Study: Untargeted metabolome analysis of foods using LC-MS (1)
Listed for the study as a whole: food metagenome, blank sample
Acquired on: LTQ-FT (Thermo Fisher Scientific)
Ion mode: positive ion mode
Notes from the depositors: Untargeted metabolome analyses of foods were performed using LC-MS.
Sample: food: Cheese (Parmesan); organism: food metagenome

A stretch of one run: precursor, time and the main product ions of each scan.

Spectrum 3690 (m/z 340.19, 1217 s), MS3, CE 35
msms = [
    (124.776, 22),
    (148.181, 12),
    (178.219, 3),
    (250.124, 100),
    (262.389, 4),
    (268.310, 6)
]

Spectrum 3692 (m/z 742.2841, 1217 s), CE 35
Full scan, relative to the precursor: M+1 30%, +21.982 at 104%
msms = [
    (318.071, 28),
    (431.075, 4),
    (521.087, 100),
    (539.093, 28),
    (724.174, 58)
]

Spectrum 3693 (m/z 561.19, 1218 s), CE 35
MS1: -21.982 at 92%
msms = [
    (244.173, 3),
    (268.011, 3),
    (340.196, 59),
    (358.228, 5),
    (460.267, 24),
    (471.326, 19),
    (489.349, 18),
    (501.320, 4),
    (543.338, 100)
]

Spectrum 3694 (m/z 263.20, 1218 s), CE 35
msms = [
    (86.093, 8),
    (131.951, 100),
    (148.106, 7),
    (150.101, 14),
    (199.230, 6),
    (216.774, 14),
    (222.037, 42),
    (229.187, 7),
    (245.049, 48),
    (246.105, 13)
]

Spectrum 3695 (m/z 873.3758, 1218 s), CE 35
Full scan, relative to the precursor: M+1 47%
msms = [
    (597.078, 18),
    (650.283, 55),
    (672.338, 17),
    (786.796, 29),
    (788.159, 46),
    (808.655, 100),
    (809.575, 55),
    (814.392, 29),
    (845.857, 54),
    (846.618, 25)
]

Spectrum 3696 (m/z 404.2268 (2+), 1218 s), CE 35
msms = [
    (244.124, 73),
    (386.827, 14),
    (394.327, 13),
    (395.654, 55),
    (542.379, 13),
    (546.486, 14),
    (547.477, 33),
    (564.449, 100),
    (565.514, 24),
    (661.524, 13)
]

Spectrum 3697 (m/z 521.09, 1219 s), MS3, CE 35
msms = [
    (210.121, 18),
    (211.442, 9),
    (227.882, 9),
    (239.881, 17),
    (273.078, 8),
    (293.988, 17),
    (312.105, 12),
    (318.194, 100),
    (353.046, 9),
    (354.251, 17)
]

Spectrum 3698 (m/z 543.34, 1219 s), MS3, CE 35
msms = [
    (225.902, 4),
    (244.070, 8),
    (249.893, 10),
    (340.157, 100),
    (351.039, 33),
    (358.267, 33),
    (453.260, 33),
    (455.238, 12),
    (471.435, 42),
    (483.390, 5)
]

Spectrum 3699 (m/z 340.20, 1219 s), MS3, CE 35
msms = [
    (124.891, 18),
    (147.892, 22),
    (249.937, 100),
    (268.298, 6)
]

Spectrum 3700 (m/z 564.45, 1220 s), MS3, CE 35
msms = [
    (436.208, 15),
    (529.357, 12),
    (546.437, 50),
    (547.382, 100)
]

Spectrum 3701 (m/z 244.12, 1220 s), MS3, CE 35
msms = [
    (115.904, 4),
    (129.103, 9),
    (129.972, 10),
    (147.041, 90),
    (182.521, 3),
    (226.004, 7),
    (227.129, 100)
]

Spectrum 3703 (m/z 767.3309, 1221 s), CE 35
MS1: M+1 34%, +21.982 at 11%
msms = [
    (442.344, 22),
    (540.281, 14),
    (669.414, 100),
    (749.520, 4),
    (750.430, 3)
]

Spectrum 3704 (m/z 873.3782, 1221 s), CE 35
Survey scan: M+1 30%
msms = [
    (591.420, 85),
    (726.270, 76),
    (727.040, 100),
    (836.929, 64),
    (843.502, 56)
]

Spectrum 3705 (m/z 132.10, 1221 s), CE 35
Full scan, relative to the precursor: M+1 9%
msms = [
    (85.906, 100)
]

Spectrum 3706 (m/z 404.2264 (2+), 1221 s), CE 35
msms = [
    (244.125, 71),
    (266.263, 13),
    (395.645, 33),
    (396.356, 14),
    (542.369, 13),
    (546.466, 19),
    (547.469, 32),
    (548.513, 11),
    (564.439, 100),
    (565.470, 22)
]

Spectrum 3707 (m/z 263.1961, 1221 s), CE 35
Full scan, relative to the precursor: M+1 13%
msms = [
    (85.919, 9),
    (115.149, 5),
    (132.007, 100),
    (145.109, 7),
    (148.891, 10),
    (168.989, 4),
    (221.970, 39),
    (233.939, 7),
    (240.115, 5),
    (245.032, 35)
]

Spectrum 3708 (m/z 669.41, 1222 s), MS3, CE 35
msms = [
    (226.107, 10),
    (285.963, 7),
    (295.051, 22),
    (342.297, 9),
    (373.305, 16),
    (442.321, 100),
    (522.527, 15),
    (540.498, 7),
    (556.330, 8),
    (651.516, 10)
]

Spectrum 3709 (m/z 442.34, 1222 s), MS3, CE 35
msms = [
    (169.055, 6),
    (196.322, 5),
    (226.062, 7),
    (275.650, 9),
    (277.386, 4),
    (295.243, 12),
    (343.135, 4),
    (355.180, 4),
    (373.252, 100),
    (424.424, 17)
]

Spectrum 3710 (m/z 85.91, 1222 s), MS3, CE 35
msms = [
    (68.922, 100)
]

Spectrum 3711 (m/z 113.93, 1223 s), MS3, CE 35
msms = [
    (85.576, 100)
]

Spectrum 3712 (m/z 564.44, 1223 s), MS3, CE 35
msms = [
    (376.302, 4),
    (379.377, 5),
    (436.350, 14),
    (529.252, 16),
    (530.027, 4),
    (546.440, 61),
    (547.438, 100),
    (548.517, 12)
]

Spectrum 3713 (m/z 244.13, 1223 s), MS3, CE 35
msms = [
    (129.990, 8),
    (146.950, 100),
    (198.975, 8),
    (225.945, 6),
    (227.041, 67)
]

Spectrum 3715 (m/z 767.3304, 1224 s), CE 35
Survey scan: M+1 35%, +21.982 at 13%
msms = [
    (393.188, 3),
    (442.305, 27),
    (540.257, 11),
    (669.414, 100)
]

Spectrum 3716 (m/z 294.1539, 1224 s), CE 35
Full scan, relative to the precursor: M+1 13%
msms = [
    (276.160, 100)
]

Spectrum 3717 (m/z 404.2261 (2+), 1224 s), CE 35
msms = [
    (244.189, 83),
    (266.224, 15),
    (331.287, 18),
    (386.709, 13),
    (395.696, 46),
    (547.408, 34),
    (548.374, 14),
    (564.384, 100),
    (565.527, 31),
    (661.537, 15)
]

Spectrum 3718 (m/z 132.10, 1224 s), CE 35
msms = [
    (85.921, 100)
]

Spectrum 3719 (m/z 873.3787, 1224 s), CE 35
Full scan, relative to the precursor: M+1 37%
msms = [
    (328.125, 32),
    (795.401, 100),
    (836.388, 47),
    (855.013, 70)
]

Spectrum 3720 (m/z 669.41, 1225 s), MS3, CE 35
msms = [
    (295.133, 7),
    (373.319, 29),
    (424.258, 5),
    (442.322, 100),
    (505.392, 8),
    (520.441, 5),
    (522.447, 6),
    (556.487, 5),
    (651.423, 7),
    (652.488, 5)
]

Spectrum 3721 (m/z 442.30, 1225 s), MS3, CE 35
msms = [
    (295.207, 13),
    (355.222, 3),
    (373.331, 100),
    (424.182, 7)
]

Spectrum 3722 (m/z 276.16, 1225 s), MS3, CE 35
msms = [
    (131.998, 4),
    (210.114, 9),
    (230.124, 19),
    (248.068, 39),
    (258.109, 100)
]

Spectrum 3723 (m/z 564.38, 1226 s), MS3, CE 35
msms = [
    (436.289, 7),
    (529.266, 16),
    (546.514, 61),
    (547.496, 100)
]

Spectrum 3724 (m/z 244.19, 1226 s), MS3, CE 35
msms = [
    (129.909, 10),
    (147.052, 100),
    (226.065, 11),
    (227.154, 81)
]

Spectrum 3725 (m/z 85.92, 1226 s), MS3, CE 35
msms = [
    (69.038, 100)
]

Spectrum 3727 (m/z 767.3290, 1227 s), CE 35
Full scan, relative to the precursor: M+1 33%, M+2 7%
msms = [
    (442.262, 21),
    (540.273, 15),
    (669.451, 100)
]

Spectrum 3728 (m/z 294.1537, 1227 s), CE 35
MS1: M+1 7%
msms = [
    (276.152, 100)
]

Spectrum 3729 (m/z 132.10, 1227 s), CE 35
msms = [
    (85.913, 100)
]

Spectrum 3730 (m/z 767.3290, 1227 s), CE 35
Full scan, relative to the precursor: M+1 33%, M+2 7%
msms = [
    (295.235, 3),
    (442.336, 22),
    (443.316, 12),
    (540.236, 15),
    (541.374, 8),
    (669.405, 73),
    (670.522, 100)
]

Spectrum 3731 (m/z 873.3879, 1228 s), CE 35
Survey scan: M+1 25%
msms = [
    (543.983, 78),
    (614.592, 87),
    (678.272, 65),
    (682.170, 61),
    (722.449, 39),
    (758.080, 100)
]

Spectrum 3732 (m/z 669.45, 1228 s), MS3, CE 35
msms = [
    (226.208, 4),
    (295.241, 11),
    (355.360, 6),
    (373.282, 41),
    (442.266, 100),
    (505.415, 9),
    (520.381, 6),
    (522.298, 4),
    (651.349, 10),
    (652.451, 14)
]

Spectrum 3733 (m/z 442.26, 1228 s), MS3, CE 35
msms = [
    (226.142, 12),
    (295.294, 13),
    (343.350, 5),
    (355.440, 6),
    (373.199, 100),
    (424.371, 19)
]

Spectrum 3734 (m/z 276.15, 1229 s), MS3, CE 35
msms = [
    (132.026, 4),
    (144.007, 3),
    (210.131, 12),
    (230.250, 20),
    (248.145, 34),
    (258.177, 100)
]

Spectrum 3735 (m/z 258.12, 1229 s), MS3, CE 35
msms = [
    (210.242, 100),
    (213.893, 14),
    (228.445, 5)
]

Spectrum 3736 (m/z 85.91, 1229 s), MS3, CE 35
msms = [
    (68.884, 100)
]

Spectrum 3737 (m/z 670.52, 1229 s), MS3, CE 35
msms = [
    (196.164, 13),
    (355.137, 13),
    (373.375, 32),
    (374.219, 22),
    (442.279, 78),
    (443.185, 100),
    (477.526, 15),
    (506.329, 24),
    (652.437, 13),
    (653.414, 34)
]

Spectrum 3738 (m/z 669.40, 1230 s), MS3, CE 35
msms = [
    (226.247, 7),
    (295.122, 14),
    (327.977, 5),
    (373.290, 25),
    (442.262, 100),
    (539.357, 5),
    (567.280, 5),
    (633.858, 5),
    (651.511, 8),
    (652.482, 8)
]

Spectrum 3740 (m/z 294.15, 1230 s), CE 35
msms = [
    (276.143, 100)
]

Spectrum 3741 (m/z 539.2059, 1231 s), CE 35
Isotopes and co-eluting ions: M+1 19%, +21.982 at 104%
msms = [
    (210.202, 4),
    (228.073, 5),
    (299.276, 4),
    (318.182, 97),
    (335.160, 7),
    (336.327, 4),
    (407.372, 5),
    (431.023, 5),
    (521.118, 100),
    (522.283, 4)
]

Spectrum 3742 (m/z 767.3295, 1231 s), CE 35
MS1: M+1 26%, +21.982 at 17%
msms = [
    (393.416, 4),
    (442.158, 21),
    (443.459, 13),
    (505.195, 5),
    (509.765, 4),
    (540.431, 21),
    (621.176, 4),
    (669.427, 33),
    (670.480, 100)
]

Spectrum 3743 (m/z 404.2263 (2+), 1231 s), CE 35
msms = [
    (244.071, 82),
    (266.265, 15),
    (394.333, 16),
    (395.626, 70),
    (396.315, 16),
    (542.288, 17),
    (547.403, 28),
    (564.409, 100),
    (565.413, 26),
    (661.496, 15)
]

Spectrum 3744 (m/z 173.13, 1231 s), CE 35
msms = [
    (84.060, 11),
    (94.942, 14),
    (96.987, 11),
    (116.037, 39),
    (116.980, 28),
    (126.861, 97),
    (144.958, 12),
    (151.978, 8),
    (154.889, 100),
    (156.081, 30)
]

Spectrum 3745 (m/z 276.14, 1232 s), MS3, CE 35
msms = [
    (132.060, 4),
    (210.075, 5),
    (230.234, 27),
    (248.132, 47),
    (258.098, 100)
]

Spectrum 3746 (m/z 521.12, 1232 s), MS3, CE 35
msms = [
    (204.131, 12),
    (318.281, 100),
    (346.709, 12),
    (503.117, 26)
]

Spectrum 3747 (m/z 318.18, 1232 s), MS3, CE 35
msms = [
    (108.056, 7),
    (108.824, 6),
    (125.918, 20),
    (138.176, 4),
    (149.575, 5),
    (167.912, 55),
    (177.958, 9),
    (209.918, 11),
    (227.989, 100),
    (300.389, 4)
]

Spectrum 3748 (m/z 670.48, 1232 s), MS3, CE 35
msms = [
    (226.257, 11),
    (373.199, 26),
    (374.301, 44),
    (394.606, 5),
    (442.413, 52),
    (443.370, 100),
    (506.584, 7),
    (523.491, 14),
    (652.829, 10),
    (653.524, 7)
]

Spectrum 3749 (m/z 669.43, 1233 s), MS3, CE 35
msms = [
    (196.102, 8),
    (295.321, 10),
    (373.300, 48),
    (394.284, 5),
    (442.269, 100),
    (505.547, 6),
    (520.266, 8),
    (556.427, 10),
    (651.389, 6),
    (652.352, 8)
]

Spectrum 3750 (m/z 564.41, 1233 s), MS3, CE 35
msms = [
    (436.236, 15),
    (446.413, 3),
    (529.477, 19),
    (546.416, 50),
    (547.453, 100)
]

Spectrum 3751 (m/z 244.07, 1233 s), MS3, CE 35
msms = [
    (129.055, 5),
    (130.144, 11),
    (146.980, 94),
    (227.035, 100)
]

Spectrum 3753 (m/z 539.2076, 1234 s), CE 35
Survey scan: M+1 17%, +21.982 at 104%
msms = [
    (227.830, 7),
    (318.169, 80),
    (372.084, 4),
    (431.214, 9),
    (479.976, 3),
    (521.073, 100)
]

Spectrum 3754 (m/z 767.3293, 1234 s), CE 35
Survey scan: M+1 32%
msms = [
    (373.377, 5),
    (393.231, 4),
    (442.280, 33),
    (443.368, 17),
    (540.268, 20),
    (541.396, 9),
    (620.288, 4),
    (669.450, 100),
    (670.503, 98),
    (749.545, 4)
]

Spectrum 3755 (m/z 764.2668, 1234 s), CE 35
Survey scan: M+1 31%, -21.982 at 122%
msms = [
    (453.158, 7),
    (543.265, 100),
    (561.207, 5),
    (663.360, 7),
    (692.430, 14),
    (745.590, 4),
    (746.447, 19)
]

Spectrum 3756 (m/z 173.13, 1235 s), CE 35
msms = [
    (112.850, 9),
    (115.837, 24),
    (127.142, 35),
    (128.083, 18),
    (130.878, 36),
    (131.886, 100),
    (138.077, 5),
    (149.976, 15),
    (155.033, 60),
    (156.086, 15)
]

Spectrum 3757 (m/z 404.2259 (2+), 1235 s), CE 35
msms = [
    (244.186, 93),
    (266.214, 17),
    (395.684, 53),
    (542.361, 14),
    (546.451, 18),
    (547.452, 32),
    (548.465, 15),
    (564.398, 100),
    (565.381, 33),
    (661.509, 15)
]

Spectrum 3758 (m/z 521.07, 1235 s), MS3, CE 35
msms = [
    (204.070, 8),
    (210.011, 22),
    (227.987, 5),
    (312.018, 7),
    (317.322, 20),
    (318.322, 100),
    (333.097, 8),
    (336.090, 4),
    (394.993, 10),
    (503.107, 5)
]

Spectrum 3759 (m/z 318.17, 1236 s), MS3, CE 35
msms = [
    (125.881, 22),
    (133.998, 6),
    (137.919, 43),
    (168.138, 76),
    (210.171, 28),
    (228.056, 100),
    (300.060, 12)
]

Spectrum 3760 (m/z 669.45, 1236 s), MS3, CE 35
msms = [
    (295.252, 5),
    (325.386, 4),
    (373.368, 24),
    (442.340, 100),
    (505.556, 6),
    (522.219, 15),
    (555.725, 4),
    (651.974, 5),
    (652.639, 8),
    (653.482, 7)
]

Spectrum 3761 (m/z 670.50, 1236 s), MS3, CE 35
msms = [
    (356.165, 8),
    (377.471, 8),
    (420.152, 9),
    (442.227, 56),
    (443.276, 100),
    (506.462, 8),
    (511.192, 18),
    (521.421, 7),
    (523.485, 13),
    (652.696, 29)
]

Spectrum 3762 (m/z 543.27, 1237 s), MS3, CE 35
msms = [
    (234.466, 7),
    (244.136, 25),
    (341.921, 5),
    (351.243, 79),
    (413.890, 4),
    (453.322, 100),
    (471.434, 18)
]

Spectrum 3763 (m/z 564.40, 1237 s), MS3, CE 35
msms = [
    (286.947, 3),
    (299.326, 4),
    (436.268, 22),
    (451.418, 5),
    (529.305, 19),
    (546.460, 67),
    (547.469, 100),
    (548.548, 5)
]

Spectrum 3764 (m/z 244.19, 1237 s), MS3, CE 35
msms = [
    (130.020, 27),
    (147.059, 91),
    (226.075, 5),
    (227.219, 100)
]

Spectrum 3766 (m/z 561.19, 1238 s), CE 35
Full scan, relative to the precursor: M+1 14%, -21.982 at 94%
msms = [
    (340.146, 51),
    (358.064, 3),
    (460.273, 16),
    (471.257, 24),
    (489.370, 19),
    (501.348, 5),
    (543.253, 100),
    (544.371, 7)
]

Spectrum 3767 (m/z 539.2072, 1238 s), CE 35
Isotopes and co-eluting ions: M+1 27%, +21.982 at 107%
msms = [
    (168.062, 6),
    (228.027, 4),
    (318.098, 100),
    (335.222, 4),
    (336.081, 13),
    (430.917, 4),
    (520.574, 19),
    (521.219, 90)
]

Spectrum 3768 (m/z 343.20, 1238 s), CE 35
msms = [
    (115.865, 3),
    (211.984, 100),
    (299.167, 6),
    (325.100, 16)
]

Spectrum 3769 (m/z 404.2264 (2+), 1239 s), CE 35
msms = [
    (244.113, 89),
    (266.228, 14),
    (386.781, 14),
    (394.336, 15),
    (395.698, 51),
    (396.557, 16),
    (546.304, 15),
    (547.379, 33),
    (564.433, 100),
    (565.535, 27)
]

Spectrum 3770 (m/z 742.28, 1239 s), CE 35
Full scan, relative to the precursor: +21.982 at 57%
msms = [
    (318.137, 7),
    (354.065, 7),
    (413.074, 4),
    (500.923, 4),
    (521.202, 100),
    (539.049, 38),
    (580.395, 6),
    (595.138, 7),
    (692.388, 7),
    (724.226, 71)
]

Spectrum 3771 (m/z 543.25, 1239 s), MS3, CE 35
msms = [
    (226.019, 20),
    (244.139, 26),
    (250.359, 6),
    (340.073, 100),
    (351.310, 36),
    (358.199, 24),
    (383.156, 9),
    (428.706, 5),
    (453.196, 26),
    (471.327, 23)
]

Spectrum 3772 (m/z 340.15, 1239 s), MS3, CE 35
msms = [
    (125.067, 100),
    (148.020, 35),
    (250.178, 66)
]

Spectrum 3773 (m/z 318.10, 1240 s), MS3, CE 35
msms = [
    (125.914, 51),
    (167.931, 52),
    (227.996, 100)
]

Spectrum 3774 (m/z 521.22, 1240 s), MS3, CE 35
msms = [
    (167.955, 12),
    (203.779, 9),
    (318.075, 100),
    (335.968, 14),
    (371.088, 4),
    (413.399, 15),
    (456.916, 5)
]

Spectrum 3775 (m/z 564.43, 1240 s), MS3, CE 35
msms = [
    (358.475, 4),
    (436.403, 12),
    (529.284, 9),
    (546.438, 56),
    (547.390, 100),
    (548.290, 6)
]

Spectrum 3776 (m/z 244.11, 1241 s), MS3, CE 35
msms = [
    (130.087, 15),
    (147.003, 99),
    (197.996, 8),
    (206.832, 3),
    (208.980, 4),
    (226.045, 10),
    (227.086, 100)
]

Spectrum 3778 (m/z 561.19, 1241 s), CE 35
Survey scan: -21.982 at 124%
msms = [
    (244.122, 3),
    (268.053, 3),
    (340.255, 59),
    (358.065, 5),
    (453.260, 5),
    (460.245, 15),
    (471.393, 21),
    (489.369, 31),
    (543.314, 100),
    (544.424, 5)
]

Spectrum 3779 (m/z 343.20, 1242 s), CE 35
msms = [
    (133.023, 5),
    (212.109, 100),
    (244.241, 4),
    (302.014, 4),
    (315.237, 5),
    (325.093, 8)
]

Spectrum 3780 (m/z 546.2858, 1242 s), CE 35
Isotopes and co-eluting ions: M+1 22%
msms = [
    (269.143, 20),
    (286.132, 5),
    (371.186, 11),
    (381.145, 5),
    (382.394, 10),
    (399.285, 23),
    (417.389, 14),
    (528.592, 23),
    (529.380, 100),
    (530.497, 11)
]

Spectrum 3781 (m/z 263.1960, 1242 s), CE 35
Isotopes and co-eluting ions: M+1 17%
msms = [
    (129.978, 6),
    (131.998, 100),
    (145.069, 7),
    (150.032, 25),
    (165.944, 7),
    (176.152, 11),
    (199.095, 14),
    (216.958, 22),
    (222.049, 38),
    (245.070, 42)
]

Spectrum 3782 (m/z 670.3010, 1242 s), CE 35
msms = [
    (283.746, 58),
    (457.362, 51),
    (533.596, 83),
    (626.249, 38),
    (653.358, 100),
    (656.574, 68)
]

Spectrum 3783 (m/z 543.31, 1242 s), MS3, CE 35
msms = [
    (226.067, 33),
    (244.074, 22),
    (250.172, 10),
    (268.091, 5),
    (282.029, 8),
    (340.086, 96),
    (351.237, 58),
    (358.284, 58),
    (453.271, 100),
    (471.386, 55)
]

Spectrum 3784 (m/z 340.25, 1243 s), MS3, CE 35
msms = [
    (124.870, 8),
    (250.114, 100),
    (251.216, 10)
]

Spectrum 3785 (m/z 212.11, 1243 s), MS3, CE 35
msms = [
    (152.351, 32),
    (195.139, 100)
]

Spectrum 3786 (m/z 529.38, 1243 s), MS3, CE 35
msms = [
    (241.197, 33),
    (269.064, 100),
    (354.103, 15),
    (364.319, 7),
    (382.372, 64),
    (399.523, 6),
    (400.350, 68),
    (447.065, 4),
    (511.455, 15)
]

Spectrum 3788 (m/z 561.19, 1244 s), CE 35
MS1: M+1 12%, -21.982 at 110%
msms = [
    (340.231, 55),
    (383.148, 3),
    (453.149, 7),
    (460.266, 16),
    (471.276, 25),
    (489.370, 13),
    (501.294, 5),
    (542.663, 4),
    (543.363, 100),
    (544.393, 5)
]

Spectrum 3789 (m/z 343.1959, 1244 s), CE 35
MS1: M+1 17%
msms = [
    (212.075, 100),
    (252.744, 4)
]

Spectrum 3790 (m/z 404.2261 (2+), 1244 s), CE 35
msms = [
    (244.094, 82),
    (386.999, 14),
    (394.321, 13),
    (395.675, 47),
    (542.293, 13),
    (546.371, 16),
    (547.444, 37),
    (564.437, 100),
    (565.545, 18),
    (661.438, 13)
]

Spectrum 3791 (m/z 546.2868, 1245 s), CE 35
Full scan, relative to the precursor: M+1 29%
msms = [
    (241.182, 18),
    (269.161, 17),
    (286.209, 11),
    (382.363, 11),
    (399.159, 18),
    (400.188, 11),
    (417.376, 18),
    (528.339, 35),
    (529.445, 100),
    (530.418, 12)
]

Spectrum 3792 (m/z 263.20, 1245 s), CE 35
msms = [
    (131.989, 100),
    (174.145, 19),
    (185.077, 13),
    (198.903, 28),
    (201.091, 15),
    (217.159, 71),
    (222.099, 65),
    (240.868, 11),
    (245.142, 86),
    (246.165, 23)
]

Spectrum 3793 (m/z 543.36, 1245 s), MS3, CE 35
msms = [
    (226.050, 15),
    (244.220, 14),
    (250.029, 4),
    (340.237, 100),
    (351.190, 58),
    (358.209, 41),
    (453.170, 77),
    (471.318, 23)
]

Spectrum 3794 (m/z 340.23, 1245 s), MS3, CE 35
msms = [
    (124.883, 7),
    (189.841, 5),
    (250.118, 100),
    (268.028, 5)
]

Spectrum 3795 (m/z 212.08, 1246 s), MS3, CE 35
msms = [
    (195.083, 100)
]

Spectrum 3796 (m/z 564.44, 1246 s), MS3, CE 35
msms = [
    (436.350, 13),
    (529.522, 11),
    (546.396, 37),
    (547.436, 100),
    (548.302, 5)
]

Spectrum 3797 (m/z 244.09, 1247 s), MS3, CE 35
msms = [
    (130.117, 25),
    (147.135, 100),
    (226.069, 6),
    (227.197, 50)
]

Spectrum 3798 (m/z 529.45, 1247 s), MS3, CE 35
msms = [
    (241.133, 71),
    (242.136, 6),
    (252.093, 7),
    (269.126, 73),
    (382.323, 100),
    (383.410, 4),
    (399.876, 26),
    (400.540, 11),
    (511.448, 24),
    (512.471, 4)
]
